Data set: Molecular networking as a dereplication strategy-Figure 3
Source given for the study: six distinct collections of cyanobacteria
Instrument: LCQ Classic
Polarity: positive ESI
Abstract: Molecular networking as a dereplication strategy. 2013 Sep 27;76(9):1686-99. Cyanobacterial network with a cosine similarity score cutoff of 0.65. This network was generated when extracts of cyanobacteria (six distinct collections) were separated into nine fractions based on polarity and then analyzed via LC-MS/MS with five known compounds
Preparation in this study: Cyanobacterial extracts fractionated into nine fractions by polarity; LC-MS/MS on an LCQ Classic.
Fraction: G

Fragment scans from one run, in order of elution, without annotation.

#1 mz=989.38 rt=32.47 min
#mz,rel. int.
465.18,3
600.99,1
659.30,2
677.15,2
690.53,2
719.12,1
761.60,5
808.29,2
827.57,2
849.38,1
863.25,2
869.42,4
873.20,12
888.20,1
890.87,2
897.30,4
915.51,3
923.54,1
929.47,35
945.43,1
957.34,29
971.46,7
989.46,100

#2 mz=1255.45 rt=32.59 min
#mz,rel. int.
483.24,9
569.92,3
897.28,2
950.22,4
952.46,9
985.45,3
1009.62,1
1031.41,4
1032.28,4
1175.35,4
1177.43,6
1181.27,5
1211.49,8
1219.28,4
1223.42,18
1225.10,15
1236.18,10
1237.53,24
1253.95,4
1255.59,100

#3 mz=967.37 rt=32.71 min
#mz,rel. int.
451.11,4
549.06,4
555.30,4
612.41,3
614.95,9
616.09,3
649.11,6
653.51,8
654.54,7
655.31,8
689.36,4
696.43,6
697.19,100
737.27,7
750.19,4
763.22,8
776.19,7
813.20,5
819.32,9
875.14,7
876.75,4
879.40,4
903.78,3
906.39,3
921.28,4
934.12,8
939.32,4
948.16,10
967.45,43

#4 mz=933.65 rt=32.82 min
#mz,rel. int.
509.06,3
510.24,6
533.51,3
554.06,3
561.32,6
595.23,5
608.49,11
609.16,40
610.02,7
610.90,4
618.82,10
620.15,32
621.22,8
628.96,3
653.77,3
655.15,7
664.20,3
679.19,5
728.56,4
750.27,5
773.01,4
834.29,3
840.18,3
845.91,3
847.34,13
848.16,4
873.31,3
887.30,7
900.40,3
901.31,9
906.50,5
914.33,8
915.30,12
916.43,6
931.79,5
933.47,100

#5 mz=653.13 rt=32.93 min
#mz,rel. int.
535.20,30
551.18,13
552.14,69
561.16,9
579.07,27
580.13,5
609.13,40
635.09,100

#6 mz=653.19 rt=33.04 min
#mz,rel. int.
535.22,18
549.18,3
551.27,10
552.14,52
561.10,5
566.14,7
579.14,20
609.12,38
624.91,4
635.09,100

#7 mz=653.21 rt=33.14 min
#mz,rel. int.
535.21,12
549.18,7
551.24,5
552.18,28
561.20,4
566.15,13
579.12,11
593.14,4
609.12,27
635.08,100

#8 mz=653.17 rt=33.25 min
#mz,rel. int.
535.14,9
549.29,11
551.30,6
552.14,31
566.24,16
579.15,16
593.08,9
609.08,34
635.06,100

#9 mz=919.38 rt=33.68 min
#mz,rel. int.
320.92,6
471.08,100
472.02,4
603.16,44
604.32,5
663.18,45
664.09,4
697.44,5
838.25,4
859.23,68
860.07,11
887.32,3
919.35,77

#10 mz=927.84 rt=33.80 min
#mz,rel. int.
337.30,15
372.96,26
535.04,29
535.79,21
551.24,19
563.11,17
569.07,20
593.24,39
595.05,20
618.12,18
633.09,24
639.25,26
643.02,27
648.75,44
657.74,17
671.28,37
692.03,31
700.37,24
747.06,22
755.28,14
794.02,15
808.21,16
835.20,23
838.14,16
857.74,20
867.44,31
870.52,21
877.13,23
891.27,16
892.25,24
894.86,34
895.48,50
896.17,46
908.47,25
909.28,100
910.40,31

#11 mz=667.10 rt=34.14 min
#mz,rel. int.
549.18,7
565.41,9
566.19,27
593.12,9
594.17,4
623.17,17
649.10,100
667.13,4

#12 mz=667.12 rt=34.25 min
#mz,rel. int.
549.20,15
565.28,5
566.18,33
575.11,5
593.18,14
593.96,4
623.15,28
649.13,100

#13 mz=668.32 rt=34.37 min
#mz,rel. int.
550.12,17
560.01,4
566.11,4
567.17,26
594.14,7
624.12,21
637.22,6
650.07,100
668.01,5

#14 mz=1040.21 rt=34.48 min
#mz,rel. int.
499.36,14
543.36,8
627.71,4
634.76,16
643.49,5
672.73,13
686.97,2
730.09,14
762.05,3
764.43,2
806.15,3
827.75,9
828.73,14
947.98,6
969.43,2
978.54,11
996.43,5
1008.33,9
1010.54,7
1022.55,5
1040.44,100

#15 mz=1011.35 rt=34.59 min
#mz,rel. int.
334.24,3
516.94,5
523.23,6
533.47,4
633.29,2
686.12,43
747.38,2
755.38,9
761.03,2
805.30,2
857.01,1
865.75,2
897.15,3
922.37,4
951.59,10
961.41,5
993.39,9
1011.40,100

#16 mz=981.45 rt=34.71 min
#mz,rel. int.
442.17,1
498.64,1
603.06,4
619.79,2
638.99,2
641.95,1
651.64,1
669.22,3
674.12,2
678.94,1
701.20,4
701.95,10
703.22,3
714.64,3
722.12,3
740.21,2
754.38,2
757.32,3
773.05,2
786.09,1
795.23,5
815.23,3
831.89,1
891.26,2
899.71,1
907.61,2
921.41,13
922.36,14
925.50,2
934.98,1
949.13,3
950.28,2
963.20,3
964.28,2
966.43,2
981.41,100

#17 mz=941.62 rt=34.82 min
#mz,rel. int.
429.10,4
535.47,8
552.13,8
580.96,3
593.69,6
630.17,7
643.20,5
658.50,5
661.81,5
663.01,14
701.15,4
709.57,4
712.21,4
713.29,8
731.36,3
733.23,9
750.20,6
760.52,7
777.17,3
779.19,12
796.40,3
841.54,9
846.71,4
860.00,8
867.28,4
882.51,4
883.39,6
894.27,9
904.94,5
909.02,16
911.97,5
914.22,8
922.53,9
923.35,12
926.03,6
941.37,100

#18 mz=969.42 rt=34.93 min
#mz,rel. int.
406.24,5
466.80,2
507.08,2
520.07,3
535.18,2
614.25,3
628.96,3
654.12,2
657.11,4
659.22,6
662.83,4
665.10,4
687.10,2
690.79,5
691.99,5
699.04,6
700.98,2
718.20,2
740.14,2
789.22,4
795.35,4
835.43,5
846.30,4
857.74,2
876.98,2
895.29,4
896.37,2
901.24,5
910.49,12
921.34,3
923.63,3
933.23,9
938.27,7
951.27,7
952.09,5
969.47,100

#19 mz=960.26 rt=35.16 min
#mz,rel. int.
381.02,5
491.19,6
576.27,4
584.23,8
587.68,4
592.58,4
616.03,4
627.97,5
640.88,5
643.15,4
649.00,11
650.19,6
658.90,7
660.44,4
666.85,4
681.42,8
690.21,6
762.38,5
783.00,4
800.49,8
807.48,5
843.05,8
850.09,7
895.37,5
897.96,5
899.89,22
900.77,12
901.42,9
915.04,7
923.61,11
925.01,10
927.14,24
928.19,10
941.31,12
942.21,25
960.48,100

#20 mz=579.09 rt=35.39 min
#mz,rel. int.
503.30,100
504.32,38
535.19,47
536.18,18
579.06,11

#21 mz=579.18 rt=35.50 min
#mz,rel. int.
503.30,100
504.34,33
535.14,50
536.21,19
551.16,5
579.14,19

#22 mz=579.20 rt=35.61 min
#mz,rel. int.
503.31,100
504.31,31
535.16,43
536.21,20
551.24,3
579.18,16

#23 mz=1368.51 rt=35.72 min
#mz,rel. int.
543.32,22
580.04,12
604.07,33
792.15,23
815.06,21
926.98,16
939.84,12
944.20,12
949.54,37
982.15,20
1022.58,12
1031.64,16
1046.32,15
1055.29,22
1056.40,36
1110.13,16
1117.62,10
1122.42,11
1126.01,17
1171.48,13
1180.58,20
1191.95,17
1248.54,26
1276.28,11
1290.74,20
1294.92,13
1297.40,12
1300.10,11
1308.64,22
1323.27,26
1336.03,47
1339.37,11
1349.32,15
1350.50,48
1351.63,79
1368.44,100

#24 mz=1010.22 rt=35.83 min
#mz,rel. int.
518.70,4
598.10,5
642.37,3
731.40,7
761.90,7
818.19,2
849.30,5
856.06,5
869.72,18
894.36,9
950.43,1
952.43,6
965.62,2
974.33,2
977.68,4
978.42,16
980.31,10
1010.47,100

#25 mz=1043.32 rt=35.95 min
#mz,rel. int.
501.24,4
515.29,4
594.75,4
631.16,12
643.41,6
685.35,3
694.09,1
699.15,3
701.53,2
761.57,4
762.79,3
764.19,2
806.44,2
838.11,6
845.32,7
850.55,2
859.13,2
888.95,1
918.02,4
967.54,3
969.30,3
973.69,2
979.16,19
983.34,6
998.93,2
1005.30,3
1007.39,23
1010.99,3
1013.34,6
1025.64,2
1043.32,100

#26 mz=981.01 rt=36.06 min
#mz,rel. int.
297.00,22
307.85,15
337.88,42
445.29,44
472.66,22
487.18,17
524.21,43
550.22,33
556.90,54
569.23,19
578.32,29
621.24,14
629.10,40
632.90,23
668.85,39
671.05,100
674.26,62
680.15,15
693.13,41
702.28,14
703.83,43
710.89,68
715.44,19
737.27,29
749.10,21
827.37,16
845.18,17
907.59,16
916.67,30
933.81,59
935.14,73
945.14,27
948.46,21
950.61,52
951.24,73
963.46,56

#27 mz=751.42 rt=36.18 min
#mz,rel. int.
691.49,34
692.53,17
751.42,100

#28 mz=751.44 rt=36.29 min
#mz,rel. int.
691.51,22
692.52,18
751.46,100

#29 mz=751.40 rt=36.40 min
#mz,rel. int.
427.25,1
691.56,29
692.57,17
732.40,1
733.33,2
751.43,100

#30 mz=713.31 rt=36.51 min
#mz,rel. int.
435.17,3
463.33,3
534.21,3
535.22,72
536.21,25
685.26,9
686.17,4
713.22,100

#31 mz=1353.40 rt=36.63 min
#mz,rel. int.
514.84,20
566.84,11
658.96,8
661.09,14
751.09,19
838.65,7
884.07,7
901.10,10
914.27,7
925.72,8
938.97,9
979.99,9
1023.57,23
1049.90,6
1056.97,21
1060.51,8
1073.88,17
1081.31,18
1082.20,8
1095.18,12
1099.35,8
1125.43,10
1128.35,8
1129.69,21
1265.42,11
1271.75,14
1273.75,20
1289.08,8
1293.47,30
1302.20,8
1320.31,28
1321.23,26
1321.95,9
1334.11,11
1335.42,8
1353.50,100

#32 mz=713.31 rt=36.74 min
#mz,rel. int.
535.19,100
536.20,26
685.24,12
686.19,5
713.21,78

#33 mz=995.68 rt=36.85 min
#mz,rel. int.
477.34,5
677.17,3
710.86,5
716.16,4
717.08,7
733.92,3
782.82,4
783.50,2
785.29,2
823.22,14
871.39,12
936.49,4
963.17,6
965.26,22
977.19,11
995.46,100

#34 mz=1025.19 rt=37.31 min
#mz,rel. int.
495.83,2
523.81,3
591.48,1
594.21,1
595.04,5
596.10,14
597.92,5
747.02,12
798.45,1
945.57,2
979.30,1
987.25,11
989.25,3
993.34,1
995.49,2
1007.02,5
1025.57,100

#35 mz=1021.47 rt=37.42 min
#mz,rel. int.
478.25,1
522.17,2
558.03,3
594.16,36
719.43,3
742.14,1
777.22,2
985.39,25
987.13,2
988.85,1
1003.32,4
1021.36,100

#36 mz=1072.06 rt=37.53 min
#mz,rel. int.
674.35,4
781.27,3
843.36,2
869.52,8
910.60,3
951.74,14
972.40,2
991.43,12
1040.34,5
1054.18,4
1071.67,100

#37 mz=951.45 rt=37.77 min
#mz,rel. int.
439.31,13
555.36,13
565.10,11
581.18,11
599.14,9
604.75,17
608.80,13
613.43,15
630.83,15
637.93,20
641.09,31
657.38,10
660.28,17
671.16,15
673.20,19
696.10,14
699.36,19
744.55,8
746.01,9
766.41,11
784.31,14
791.76,10
805.60,9
837.32,19
862.40,8
868.85,25
892.57,23
901.47,10
918.49,68
919.42,28
920.22,34
923.89,12
932.54,11
933.26,58
934.10,29
951.33,100

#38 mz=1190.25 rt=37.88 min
#mz,rel. int.
435.87,12
546.23,7
546.96,13
669.37,7
827.21,4
844.19,27
878.22,1
1022.42,17
1048.14,16
1060.31,27
1094.58,11
1105.57,9
1115.49,8
1118.43,6
1140.11,9
1152.15,5
1157.94,25
1159.57,2
1171.70,14
1172.45,30
1174.21,3
1190.55,100

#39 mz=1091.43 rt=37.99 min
#mz,rel. int.
429.13,25
515.19,22
564.71,14
573.73,26
609.04,20
627.31,10
821.48,69
843.36,3
895.79,17
926.17,40
944.14,16
1025.39,39
1031.74,25
1033.36,45
1041.33,27
1047.45,38
1055.35,9
1058.83,62
1073.15,6
1091.23,100

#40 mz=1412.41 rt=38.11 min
#mz,rel. int.
661.15,39
728.50,24
885.45,33
889.05,41
893.48,33
912.67,24
955.11,51
968.46,41
979.94,52
1011.80,50
1016.91,24
1033.18,29
1040.30,32
1047.34,49
1081.45,48
1100.24,33
1101.86,41
1123.49,37
1142.23,37
1160.32,33
1210.31,39
1231.11,30
1243.18,27
1246.48,24
1272.35,25
1302.69,26
1315.48,31
1333.52,28
1348.39,37
1356.82,54
1379.62,41
1383.48,29
1393.48,93
1394.41,69
1397.69,28
1412.47,100

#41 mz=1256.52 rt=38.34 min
#mz,rel. int.
582.37,48
647.72,40
682.28,10
791.30,9
804.30,12
809.54,22
811.95,5
834.25,4
962.54,9
986.13,25
998.35,5
1028.04,35
1060.13,5
1088.39,12
1122.26,10
1130.83,41
1164.35,7
1206.08,18
1212.26,23
1220.29,18
1224.23,45
1238.55,47
1256.61,100

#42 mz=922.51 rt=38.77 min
#mz,rel. int.
320.95,9
377.14,33
474.17,19
579.00,21
608.44,14
624.98,36
625.95,33
630.95,16
643.02,78
644.02,47
718.56,30
754.41,10
772.16,18
843.49,3
852.32,7
858.01,28
879.27,8
894.38,8
903.09,100
904.02,9
922.41,20
